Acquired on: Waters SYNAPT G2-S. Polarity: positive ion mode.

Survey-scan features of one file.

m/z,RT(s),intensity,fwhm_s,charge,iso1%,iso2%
183.108,128,2.6e2,9,-,-,-
786.089,128,2.2e2,3,-,-,-
142.033,128,1.4e2,10,-,-,-
105.031,128,9.1e1,3,-,-,-
130.932,128,8.9e1,4,-,-,-
301.070,128,1.1e2,2,-,-,-
768.103,129,2.3e2,1,-,-,-
83.998,129,1.4e2,2,-,-,-
592.054,129,1.1e2,3,-,-,-
384.560,129,1.8e2,1,-,-,-
776.587,129,6.1e1,2,-,-,-
786.579,130,1.8e2,2,-,-,-
158.010,130,1.6e2,4,-,-,-
139.047,130,1.4e2,6,-,-,-
172.943,130,8.9e1,3,-,-,-
132.100,130,1.9e2,8,-,-,-
99.977,130,1.5e2,8,-,-,-
126.019,131,1.3e2,2,-,-,-
187.122,131,8.1e1,5,-,-,-
164.126,131,6.0e1,3,-,-,-
198.973,132,1.5e2,4,-,-,-
111.090,132,2.5e2,2,-,-,-
101.006,132,1.7e2,13,-,-,-
179.104,132,5.0e1,2,-,-,-
104.992,132,9.1e1,6,-,-,-
429.030,133,3.5e2,3,-,-,-
180.973,133,1.1e2,4,-,-,-
197.125,134,2.0e2,2,-,-,-
777.098,134,7.7e1,4,-,-,-
183.110,134,3.2e2,2,-,-,-
805.553,134,8.7e1,2,-,-,-
240.983,134,2.8e2,2,-,-,-
130.932,134,1.3e2,4,-,-,-
122.060,135,1.3e2,3,-,-,-
262.978,135,7.6e1,5,-,-,-
787.083,135,3.1e2,2,-,-,-
786.089,136,3.6e2,4,-,-,-
240.983,136,2.8e2,7,-,-,-
219.052,136,2.7e2,2,-,-,-
171.146,136,2.3e2,3,-,-,-
170.126,136,1.5e2,4,-,-,-
84.994,136,1.3e2,5,-,-,-
156.964,136,1.1e2,2,-,-,-
262.973,136,9.0e1,3,-,-,-
157.972,136,7.9e1,2,-,-,-
261.121,136,1.7e2,7,-,-,-
161.094,136,1.2e2,4,-,-,-
170.094,136,1.2e2,3,-,-,-
158.993,136,1.1e2,4,-,-,-
768.110,136,2.6e2,11,-,-,-
766.090,136,1.7e2,2,-,-,-
1122.152,136,8.9e1,3,-,-,-
149.020,137,3.2e2,4,-,-,-
786.587,137,2.5e2,3,-,-,-
794.064,137,2.4e2,3,-,-,-
413.259,137,1.3e2,4,-,-,-
338.958,137,1.2e2,5,-,-,-
341.086,137,1.1e2,2,-,-,-
125.024,138,2.0e2,5,-,-,-
143.016,138,1.1e2,5,-,-,-
797.065,138,1.1e2,2,-,-,-
183.109,138,3.1e2,4,-,-,-
384.552,138,2.9e2,3,-,-,-
805.060,138,3.0e2,6,-,-,-
338.966,138,1.4e2,3,-,-,-
281.098,138,8.9e1,2,-,-,-
116.984,138,8.3e1,1,-,-,-
261.122,138,1.7e2,5,-,-,-
776.587,138,1.7e2,1,-,-,-
177.126,138,1.2e2,4,-,-,-
172.941,139,2.2e2,4,-,-,-
281.092,139,1.3e2,3,-,-,-
152.055,139,9.2e1,3,-,-,-
766.091,139,1.6e2,3,-,-,-
777.595,140,9.7e1,4,-,-,-
507.991,140,2.9e2,4,-,-,-
126.019,140,2.0e2,4,-,-,-
137.061,140,1.1e2,4,-,-,-
136.928,141,1.6e2,4,-,-,-
175.051,141,2.1e2,2,-,-,-
159.057,142,2.7e2,4,-,-,-
797.061,142,2.5e2,2,-,-,-
787.087,142,2.2e2,3,-,-,-
157.041,142,3.0e2,2,-,-,-
410.019,142,9.4e1,5,-,-,-
142.032,143,2.3e2,8,-,-,-
392.049,143,1.7e2,3,-,-,-
1042.204,143,1.1e2,2,-,-,-
777.082,143,8.5e1,3,-,-,-
158.995,143,8.3e1,2,-,-,-
849.027,143,7.9e1,4,-,-,-
507.996,143,1.3e2,2,-,-,-
766.104,144,7.4e1,2,-,-,-
391.545,144,2.6e2,3,-,-,-
517.066,144,2.4e2,2,-,-,-
161.093,144,1.6e2,2,-,-,-
301.069,144,1.3e2,4,-,-,-
240.981,145,3.2e2,2,-,-,-
827.538,145,1.6e2,2,-,-,-
84.994,145,1.4e2,4,-,-,-
